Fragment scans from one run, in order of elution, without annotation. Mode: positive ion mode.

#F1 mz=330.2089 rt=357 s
80.9497,20
91.0511,20
141.1241,25
149.0603,100
149.0929,24
159.0081,21
217.0430,12
221.2187,15
231.7883,25
253.2159,18
259.2320,27
269.2721,31
277.2276,22
295.2221,24
303.8924,14
310.3058,27
313.1798,24
313.2684,28
314.1906,25
315.2101,23
326.8103,28

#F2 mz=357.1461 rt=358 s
107.0963,51
109.1032,45
118.0549,50
139.1121,43
159.0758,38
163.0755,38
165.0787,48
167.9260,28
177.1667,44
185.1153,27
201.1662,48
204.2371,33
221.1537,41
222.0978,42
230.9205,35
239.9643,40
245.2186,41
258.9120,33
264.2072,40
279.2337,24
297.2510,32
313.2649,41
324.1169,40
333.1805,25
338.2763,35
355.1768,29
355.2705,48
357.1510,100

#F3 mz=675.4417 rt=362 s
97.1056,54
149.0588,35
175.1112,38
193.1607,51
215.1461,38
227.2015,100
235.2237,36
259.1645,36
288.1564,38
295.0099,40
311.1394,35
350.1515,55
357.1536,37
361.1772,43
399.2539,42
431.3003,42
451.2096,41
457.3364,40
467.2912,39
484.7743,41
497.1516,39
550.2336,37
597.7169,46
641.4415,88
668.3585,45
672.4560,71
673.2958,37
673.4844,39

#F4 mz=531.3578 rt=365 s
97.0645,48
109.1010,59
139.0369,55
184.0779,45
188.9894,49
205.1185,45
221.1386,44
229.2165,55
291.2015,53
309.1788,61
332.2336,57
345.2104,43
356.8906,48
369.2272,46
393.1602,44
393.2509,70
402.2067,50
437.3448,45
447.1649,46
451.3110,44
461.3413,43
486.8775,61
496.3186,50
505.0995,47
511.3828,50
528.4124,100
529.3376,72
529.4194,59

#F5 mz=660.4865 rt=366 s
89.0593,36
99.0448,24
133.0863,46
147.0800,33
147.1282,27
177.1109,25
207.1764,24
219.1388,32
221.1120,28
273.1544,29
277.1776,23
291.0896,24
299.2384,24
335.1678,29
357.1468,27
365.1352,39
366.1349,39
442.2934,31
442.3603,24
453.3361,25
454.3356,24
471.3307,25
506.9508,23
570.3395,28
599.4385,27
612.3173,27
643.4608,29
660.4886,100

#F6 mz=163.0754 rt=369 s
105.0333,60
116.1188,26
125.9855,16
144.9469,14
163.0730,100

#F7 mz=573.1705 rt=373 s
123.0772,8
125.0946,9
137.0959,12
149.0613,12
176.9814,11
193.0558,10
193.0807,9
256.0314,9
273.2138,12
292.1965,9
295.2389,9
303.1752,12
392.3331,13
403.2442,14
429.2593,9
438.7680,14
451.1329,10
452.1436,10
456.1003,10
463.2436,9
475.2147,10
516.0916,9
519.0087,10
519.3619,10
522.3109,11
553.3486,10
559.3646,9
573.1760,100

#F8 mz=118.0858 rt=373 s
118.0181,37
118.0859,100
118.1110,18

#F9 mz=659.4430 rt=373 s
109.0637,38
127.1127,48
140.0632,37
143.0719,41
146.1005,45
156.1079,48
163.1406,45
175.1534,52
193.1221,38
199.1439,38
231.1258,44
235.1537,55
256.9133,48
278.1980,45
291.1576,43
309.2175,41
338.2687,41
339.2346,42
385.2189,44
439.2887,100
457.2162,60
495.9381,64
576.2850,42
576.3566,45
597.4158,41
599.1226,40
623.4381,40
625.0899,46

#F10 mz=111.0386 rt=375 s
79.0189,21
96.0079,25
98.5115,100
99.5124,25
99.5302,28
108.5207,25

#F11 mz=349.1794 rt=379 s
131.9703,100
303.1787,72
318.0540,93
331.1803,64
332.1904,63
332.2230,72
347.2118,68
347.2599,51

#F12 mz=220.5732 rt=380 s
105.0314,100
126.9872,34
130.0000,4
140.9870,42
160.9894,39
197.0119,33
209.0980,43
215.0192,63
216.0219,14
218.2628,26

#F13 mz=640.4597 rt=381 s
118.0851,16
144.8657,16
145.0739,15
163.0797,13
182.9793,12
215.1434,14
221.1122,11
242.2794,16
252.0740,21
279.1838,11
287.1958,16
291.1272,11
297.2167,11
312.2208,100
313.2292,26
313.2648,16
327.1877,13
329.2405,11
344.2364,11
365.1315,22
366.1461,17
371.2204,17
437.1582,21
461.2649,17
483.3314,12
609.0070,12
609.3406,11
631.4532,18

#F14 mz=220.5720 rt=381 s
91.1259,36
105.0328,100
131.9361,3
160.9870,34
193.1664,14
200.9829,25
215.0239,16

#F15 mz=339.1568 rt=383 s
100.0208,36
133.1010,29
142.9427,100
271.1380,32
296.2878,33
296.2965,24
334.8736,23
337.1048,35
339.1608,63

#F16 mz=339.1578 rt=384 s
105.0412,30
142.9433,73
189.1043,22
198.1800,26
203.2183,33
208.1333,19
248.8805,22
265.2032,23
265.2259,10
296.2886,19
303.1026,19
337.0998,15
337.1472,41
339.1592,100

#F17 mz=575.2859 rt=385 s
83.0886,24
113.1012,25
151.1120,16
221.1330,30
241.1051,23
245.1409,22
257.1972,18
279.1474,20
285.0103,19
321.2352,18
324.1599,18
343.2119,32
353.2650,17
369.2267,19
384.2912,18
387.2100,19
427.2891,20
435.2070,19
496.4256,18
531.0434,23
539.3214,17
539.4045,19
555.3571,18
556.3507,23
569.8420,24
573.3083,16
573.4211,20
575.2821,100

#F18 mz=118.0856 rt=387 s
76.9318,25
99.0430,24
108.0386,40
110.9697,31
118.0844,100

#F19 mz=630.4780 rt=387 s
97.0980,24
125.0948,35
133.0847,67
134.0914,31
177.1139,28
185.1343,26
211.1385,35
214.1505,25
219.1216,31
227.1420,24
281.1973,29
287.2655,34
311.2382,48
319.1899,29
336.2466,27
337.2036,30
354.2598,41
355.2183,24
365.1481,29
369.1935,25
379.3346,28
397.2354,29
439.1435,26
611.3400,26
612.4415,35
613.4490,42
627.8323,32
630.4780,100

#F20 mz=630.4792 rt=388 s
95.0830,44
119.0875,64
155.1092,47
159.1159,55
177.1144,58
194.1292,42
250.0739,45
288.9233,39
304.2305,38
337.1365,40
345.0964,47
345.1629,45
353.2336,40
365.2201,40
380.2916,47
397.2312,38
407.2825,47
429.2761,40
457.2477,43
518.1942,60
521.3304,47
530.1504,43
569.2584,38
572.3218,45
597.2852,38
612.4019,41
628.3800,68
630.4804,100

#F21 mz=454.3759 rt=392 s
131.0698,36
133.0862,42
146.1341,32
167.0563,44
179.1007,42
213.1593,37
221.1417,54
227.1536,49
227.2016,50
230.1597,39
241.2160,52
313.2355,40
318.3234,36
339.1577,42
371.1719,37
375.3183,40
386.1910,42
411.1346,32
421.1755,46
421.2082,37
421.3469,35
434.2243,32
435.2729,32
437.3524,74
437.3578,60
438.3542,54
452.3465,41
454.3799,100

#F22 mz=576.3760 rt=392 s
96.0858,50
107.9620,32
177.1612,40
189.1781,35
201.1745,29
215.9167,41
230.9837,36
242.1525,39
272.1502,30
284.1548,33
292.2611,33
301.1537,33
365.1666,30
369.2274,30
371.2412,100
397.2177,59
404.8946,29
414.0905,35
415.2375,32
423.3243,32
456.2065,41
508.2545,34
529.3767,34
541.3303,31
559.3740,70
560.3491,44
573.3630,32
573.4062,31

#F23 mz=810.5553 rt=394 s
89.0578,18
133.0896,17
175.0929,17
177.1099,18
221.1434,16
238.1200,15
252.1907,16
253.1419,14
287.0912,14
291.2364,26
291.8886,16
294.1401,14
339.1871,17
355.0793,17
413.1958,15
449.3817,14
485.2912,15
489.3065,15
491.3094,15
506.1772,18
541.2432,14
553.3674,17
627.8764,15
641.4080,15
797.3945,17
802.5110,15
807.9886,15
810.5550,100

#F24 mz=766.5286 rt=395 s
89.0616,16
121.0587,16
131.0700,24
133.0837,16
165.0888,27
166.1198,16
175.0998,19
177.1226,17
199.1018,16
247.1980,29
263.1288,17
287.1613,18
291.2254,24
292.2393,22
313.2119,19
323.1832,18
342.2069,20
353.2161,17
365.2311,16
442.1641,19
449.3832,17
457.1282,16
492.0983,17
531.3132,17
729.5464,17
731.3732,19
746.4822,16
766.5253,100

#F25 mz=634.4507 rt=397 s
89.0653,36
121.0631,27
128.1525,25
133.0835,29
151.1094,27
165.0865,24
175.1010,29
177.1119,36
184.0752,25
205.1954,25
219.1713,31
247.2069,34
255.1733,25
275.2284,24
291.2319,33
331.1874,25
349.2334,27
367.2437,25
371.2125,30
399.9734,26
557.9831,25
595.2943,28
599.4145,27
617.4318,31
618.4399,36
619.4465,28
632.7723,26
634.4528,100

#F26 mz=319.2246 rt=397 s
89.0616,30
109.1073,21
111.1140,33
139.1190,27
141.1617,28
162.1062,3
163.1457,19
171.0367,26
175.1086,23
181.1096,21
185.0123,23
186.9643,3
195.1746,24
198.8830,23
211.1989,18
220.0993,22
241.2160,25
247.2430,28
265.2488,26
266.2433,22
270.1533,26
271.1279,30
283.2595,72
285.2399,32
285.2718,24
317.2107,18
319.2287,100

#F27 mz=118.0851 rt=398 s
99.0429,20
118.0866,100

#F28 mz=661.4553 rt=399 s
133.0865,70
167.1438,51
184.0726,46
205.1101,34
217.1923,43
221.1920,37
249.0876,49
251.1343,34
252.1276,32
265.0965,41
279.2336,39
319.2216,33
347.2193,34
371.2434,36
376.1855,32
387.2350,34
393.3183,34
435.3271,39
470.3176,40
537.2180,51
561.1670,36
561.2518,33
611.3965,43
621.3878,41
642.4315,39
647.4639,37
653.4517,48
661.4512,100

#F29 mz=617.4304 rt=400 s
89.0590,45
133.0849,100
134.0844,35
168.1038,39
177.1110,44
185.0557,35
209.0809,37
257.2449,39
301.1675,38
304.7106,50
307.1886,41
315.2912,57
319.2274,42
337.1071,35
364.2518,33
377.2118,32
394.8889,39
453.2477,38
454.3148,35
524.7855,34
533.1387,33
572.7639,33
597.4597,32
599.3076,37
608.9215,73
611.3983,42
615.4389,34
615.4870,49

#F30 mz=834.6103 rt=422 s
133.0834,38
147.1139,38
175.1034,43
232.1818,40
262.1076,33
285.1812,32
293.2101,40
295.0716,33
317.1046,45
347.2933,33
348.1867,34
360.0977,37
366.2806,36
373.2800,38
379.2724,46
437.2245,34
513.2640,32
553.2786,33
607.7123,40
637.8835,34
658.4054,34
733.9401,48
747.5963,36
752.4144,32
807.9886,32
819.5687,33
830.0107,50
834.6103,100

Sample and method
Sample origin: Homo sapiens
Instrument: maXis
Run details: time: week 9; method: C18 positive ESI, maXis Q-TOF; material: skin swab, Foot; clinical group: healthy; treatment: personal products resumed
Data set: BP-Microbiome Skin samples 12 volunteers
